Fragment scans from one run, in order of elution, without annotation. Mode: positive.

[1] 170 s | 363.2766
mz,intensity
75.029,20
79.022,23
93.039,34
96.055,9
107.051,9
123.015,8
137.010,22
138.011,10
151.942,12
153.006,30
155.022,100
156.018,33
157.005,17
169.993,9
170.909,13
171.015,95
172.014,30
173.016,13
173.038,11
174.875,11
175.012,11
192.993,8
198.029,9
225.931,11
240.109,9
251.149,19
281.942,10
300.852,8

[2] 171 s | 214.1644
mz,intensity
75.027,3
77.007,8
77.047,4
78.989,4
79.022,100
80.022,7
81.003,13
89.042,4
93.040,8
95.019,14
97.030,7
102.950,5
107.053,4
113.029,4
117.039,3
117.056,3
117.076,15
118.073,4
131.090,7
137.064,5
145.102,4
149.099,4
174.138,4
186.949,4
191.149,2
202.920,5

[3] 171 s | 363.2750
mz,intensity
75.029,11
93.038,4
112.951,3
116.972,7
121.015,5
124.002,5
137.011,15
140.034,6
153.006,13
155.018,39
157.006,9
171.015,100
172.021,7
172.993,3
173.012,5
196.048,8
210.879,4
218.930,3
219.088,5
233.169,4
242.019,4
249.086,4
251.147,5
255.314,4
285.814,4
285.863,5
317.232,5
322.119,7

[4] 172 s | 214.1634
mz,intensity
75.030,19
77.008,32
77.043,24
79.022,100
80.026,15
84.965,9
90.905,3
91.056,6
93.040,16
95.020,3
95.054,5
97.036,20
102.038,8
105.078,6
113.029,9
115.007,8
117.073,15
118.081,5
127.093,7
129.051,4
131.085,3
133.068,7
144.926,8
146.964,5
173.142,8
182.913,7
191.154,13
214.163,11

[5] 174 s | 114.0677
mz,intensity
90.948,100
91.966,11
92.952,32
96.012,13
100.006,13
100.942,22
108.015,20
108.961,79
109.011,4
114.068,35

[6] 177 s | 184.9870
mz,intensity
74.939,11
75.942,9
92.902,21
94.965,13
96.994,18
102.957,21
104.983,10
108.961,30
110.961,26
114.953,12
116.972,100
116.998,12
117.984,13
118.968,12
121.950,15
122.921,8
126.967,12
132.970,16
138.994,10
139.993,9
142.978,14
148.963,9
179.984,14

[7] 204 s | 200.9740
mz,intensity
83.936,14
86.081,10
90.950,61
95.953,11
100.945,17
102.951,34
103.959,23
107.952,47
108.959,56
109.959,15
114.976,16
121.969,16
125.966,19
126.969,25
128.950,14
131.085,10
131.986,12
132.959,100
135.946,9
140.942,12
142.967,12
146.961,42
149.962,11
153.936,11
153.959,14
155.978,21
177.943,12
194.992,17

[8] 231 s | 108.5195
mz,intensity
89.953,13
94.015,11
96.008,12
97.014,40
102.013,19
102.958,17
106.017,100

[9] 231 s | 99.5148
mz,intensity
74.939,42
96.017,100
96.969,14
97.014,75

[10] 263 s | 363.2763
mz,intensity
91.054,9
93.040,5
121.017,6
134.973,5
153.005,8
154.998,7
155.018,19
157.000,23
157.963,11
158.937,5
159.152,7
171.015,100
172.017,16
189.023,6
247.206,10
253.136,7
288.876,10
298.961,5
333.820,12

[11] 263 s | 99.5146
mz,intensity
74.939,57
93.957,21
94.945,26
97.011,100
97.096,21
98.008,46

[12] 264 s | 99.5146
mz,intensity
81.058,14
84.001,15
88.010,27
92.948,13
97.012,100

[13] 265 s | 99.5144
mz,intensity
80.941,24
84.943,32
90.950,29
92.949,63
97.012,100
97.049,56
98.010,40

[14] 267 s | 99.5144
mz,intensity
74.938,36
91.972,41
92.953,45
93.953,28
97.011,100

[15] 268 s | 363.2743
mz,intensity
122.018,15
137.025,12
138.989,5
153.004,9
155.020,21
156.020,14
156.999,11
170.787,13
171.016,100
171.112,11
172.187,7
189.029,5
226.954,9
227.199,8
231.018,11
251.150,11
267.014,10
270.117,8
277.119,4
301.212,8

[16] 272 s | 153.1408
mz,intensity
98.082,13
110.129,5
111.090,12
153.141,100

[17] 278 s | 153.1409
mz,intensity
80.056,8
96.083,5
98.084,13
124.094,9
125.109,10
135.053,7
137.025,5
153.140,100

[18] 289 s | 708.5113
mz,intensity
81.077,7
86.098,29
87.049,9
93.072,6
98.985,8
123.065,6
125.001,30
127.005,5
147.121,14
184.076,100
185.036,5
185.074,11
186.072,9
251.047,28
307.110,11
327.079,60
328.078,6
363.177,6
383.137,51
384.145,11
439.205,48
440.206,17
495.265,52
496.270,15
497.273,6
551.329,22
552.327,13
607.393,23

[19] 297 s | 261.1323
mz,intensity
92.949,5
94.947,13
107.052,8
111.992,4
118.055,9
122.085,6
133.977,8
188.110,5
203.131,9
216.178,7
233.906,3
238.878,18
244.923,7
257.116,6
261.134,100

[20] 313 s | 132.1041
mz,intensity
83.049,18
86.096,65
97.013,14
106.017,49
107.014,32
115.966,17
116.977,38
117.956,12
121.968,100

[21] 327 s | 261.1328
mz,intensity
74.939,11
86.084,12
92.953,11
110.066,11
120.081,9
128.967,9
147.103,15
155.084,8
162.103,8
162.122,5
174.104,10
188.122,13
190.120,6
194.952,9
217.884,10
220.875,8
261.132,100

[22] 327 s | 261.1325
mz,intensity
74.940,4
76.937,8
83.090,6
120.076,11
121.955,5
147.110,7
161.096,7
162.121,6
202.096,6
212.881,6
228.899,13
235.876,5
238.879,7
245.155,5
246.900,6
256.887,6
261.130,100

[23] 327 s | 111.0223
mz,intensity
88.010,4
97.005,8
102.959,4
106.016,100
107.012,5

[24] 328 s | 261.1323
mz,intensity
74.938,8
81.048,8
94.064,7
95.018,10
102.950,13
133.101,8
155.041,11
159.061,3
161.122,9
162.110,9
177.092,7
187.134,7
192.093,10
192.875,6
205.193,9
219.882,5
220.871,5
228.892,6
233.896,7
246.901,3
256.882,9
261.133,100

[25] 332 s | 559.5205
mz,intensity
76.951,6
89.035,7
100.118,13
117.073,7
123.057,10
124.072,5
143.090,10
161.138,9
171.014,5
177.000,11
183.107,8
184.894,8
197.913,8
223.032,9
229.002,16
234.980,8
272.017,7
282.274,7
487.230,23
507.535,3
516.327,10
556.390,11
557.449,8
559.526,100

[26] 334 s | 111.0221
mz,intensity
83.062,5
84.055,10
88.006,8
97.012,100
99.011,13
101.948,8
102.959,7
106.016,92
106.115,5
106.140,4
107.017,11

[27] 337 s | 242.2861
mz,intensity
74.938,8
95.008,15
107.043,13
112.082,15
113.019,39
115.009,17
129.048,42
132.104,13
133.024,22
145.045,27
145.078,13
147.042,13
160.114,13
173.110,14
186.073,5
187.083,10
207.132,13
210.941,17
226.124,6
242.288,100

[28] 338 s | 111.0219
mz,intensity
89.006,9
90.945,4
97.012,94
97.064,9
97.107,2
98.009,16
106.017,100
108.015,9

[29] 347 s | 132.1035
mz,intensity
86.044,8
86.099,19
92.951,5
97.009,19
98.006,9
98.955,7
106.018,18
107.008,9
108.932,5
115.962,8
116.974,6
121.969,100
132.102,7

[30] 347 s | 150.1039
mz,intensity
82.065,14
91.055,100
95.060,15
108.910,19
109.078,12
110.061,12
121.081,7
122.060,10
122.097,18
135.094,12

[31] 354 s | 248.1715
mz,intensity
83.059,8
97.918,4
105.956,7
107.059,6
121.066,6
124.088,100
135.959,5
136.058,6
148.089,21
161.068,5
165.105,8
166.119,6
188.145,8
189.060,6
206.141,23
248.170,6

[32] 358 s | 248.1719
mz,intensity
80.949,3
83.062,3
106.065,3
107.065,12
108.066,3
124.089,100
124.138,2
131.072,4
137.067,4
139.090,4
148.089,14
149.092,4
163.114,3
177.104,2
189.118,3
206.138,3
246.195,3

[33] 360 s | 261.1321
mz,intensity
94.944,11
95.048,5
110.979,4
115.056,4
117.073,7
119.959,7
130.951,5
131.083,4
133.975,7
135.112,8
147.090,6
177.113,5
196.137,4
204.094,10
228.890,7
229.900,8
231.127,5
232.159,4
250.968,6
256.932,11
261.133,100

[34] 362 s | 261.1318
mz,intensity
82.946,10
107.047,13
107.068,12
142.065,11
147.102,15
148.076,14
162.103,18
174.131,14
175.087,12
228.893,12
229.898,16
238.884,23
246.911,12
256.889,19
261.131,100

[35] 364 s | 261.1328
mz,intensity
91.059,16
115.966,18
116.984,16
119.058,6
138.102,14
147.085,10
175.038,13
189.149,10
201.068,12
202.136,12
219.075,16
233.902,9
238.873,9
246.924,12
251.886,13
261.134,100

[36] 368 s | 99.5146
mz,intensity
80.941,16
94.511,27
97.012,100

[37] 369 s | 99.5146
mz,intensity
74.940,19
79.000,17
89.959,28
97.012,100
98.009,22

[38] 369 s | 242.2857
mz,intensity
74.939,5
76.937,11
92.949,27
93.957,8
100.118,9
110.960,10
114.951,8
116.961,8
116.972,9
119.968,7
130.055,10
132.961,8
133.972,18
145.041,8
151.985,9
156.960,7
175.124,5
199.915,6
202.892,7
203.896,7
207.892,7
226.900,3
228.888,4
242.288,100

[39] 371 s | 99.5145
mz,intensity
74.938,10
86.000,2
88.006,10
92.950,16
93.010,3
93.946,5
95.011,4
95.954,2
96.013,3
96.951,3
97.012,100
97.101,3
98.009,9

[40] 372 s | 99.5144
mz,intensity
74.939,19
83.997,4
88.006,8
89.955,6
92.949,8
95.015,3
95.957,3
96.010,2
97.012,100
97.109,3
98.010,2

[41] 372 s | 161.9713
mz,intensity
74.942,15
75.926,6
75.947,12
76.957,11
78.935,11
81.045,5
90.950,6
91.939,8
93.961,9
94.966,20
96.942,5
102.946,11
106.941,6
115.963,12
116.974,100
117.982,16
118.044,5
118.969,6
119.957,10
120.949,5
121.962,7
126.972,6
132.967,11
135.990,7
139.991,5
150.952,5
150.981,7
154.998,7

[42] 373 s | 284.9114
mz,intensity
74.939,43
76.933,29
92.949,86
110.958,14
115.966,26
116.973,43
118.970,22
126.966,24
133.977,31
139.012,20
140.900,14
152.923,19
226.903,31
228.896,98
229.160,16
229.899,29
230.894,38
233.902,60
234.904,17
238.877,21
239.896,14
246.906,100
251.913,20
256.893,30
257.892,17
258.891,14
269.927,14
279.900,26

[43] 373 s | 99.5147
mz,intensity
74.939,10
86.002,4
87.007,3
88.006,11
89.009,4
92.949,18
93.010,4
93.955,3
94.945,3
96.010,7
97.012,100
97.087,2
97.113,6
98.009,25

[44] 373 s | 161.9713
mz,intensity
92.947,8
93.957,19
96.942,7
102.972,5
103.954,6
105.947,6
110.960,17
112.901,7
114.947,10
115.963,11
116.973,100
117.976,8
118.972,7
119.955,10
121.958,5
126.970,4
127.953,5
128.969,6
129.057,4
132.960,16
135.986,6
138.955,5
142.945,7
151.990,6
152.984,5
156.967,5

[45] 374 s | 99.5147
mz,intensity
74.940,7
84.005,3
86.002,5
88.005,5
89.007,6
89.953,2
92.951,9
93.009,2
93.956,4
94.944,3
95.027,3
96.012,5
97.011,100
97.104,2
98.008,5

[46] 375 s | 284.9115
mz,intensity
74.940,59
75.938,16
92.950,41
94.942,24
98.969,16
110.960,84
112.957,26
115.966,33
116.974,57
117.964,25
117.979,17
133.975,46
190.874,18
210.885,17
226.900,27
228.893,53
229.901,19
230.885,29
233.901,46
238.876,19
244.908,17
246.910,100
251.908,35
252.913,18
253.908,21
256.893,23
258.886,30
261.897,26

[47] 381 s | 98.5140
mz,intensity
75.000,15
83.940,7
83.961,14
84.004,44
84.043,11
88.008,14
90.950,44
93.009,56
94.009,27
96.014,100
97.011,68

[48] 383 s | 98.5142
mz,intensity
84.004,37
87.005,26
90.950,49
92.959,8
93.011,19
96.011,100
97.011,27

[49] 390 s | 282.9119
mz,intensity
81.073,12
90.950,65
108.960,40
113.967,30
126.969,16
131.976,18
185.876,11
188.857,10
192.882,13
200.868,10
207.894,10
208.839,11
208.885,85
209.881,19
210.903,35
213.888,11
224.881,22
226.895,100
228.902,19
231.901,44
233.921,10
236.878,31
249.913,23
254.894,20
258.888,10
259.900,33
260.082,11
266.944,10

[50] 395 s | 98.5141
mz,intensity
84.005,5
86.010,7
87.007,46
88.006,7
88.955,5
90.949,24
92.945,6
93.009,6
95.012,7
96.012,100

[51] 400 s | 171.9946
mz,intensity
78.995,13
85.946,10
88.957,15
89.941,20
90.945,13
100.941,9
105.956,8
106.965,14
107.953,27
114.974,15
115.964,11
116.975,11
122.021,12
123.965,9
125.963,100
131.932,9
131.977,14
138.054,16
138.957,9
143.089,8
143.975,12
144.933,20
144.988,21
145.011,28
148.977,77
150.016,12
155.981,14
169.008,15

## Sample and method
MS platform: maXis
Sample: run type: blank
Data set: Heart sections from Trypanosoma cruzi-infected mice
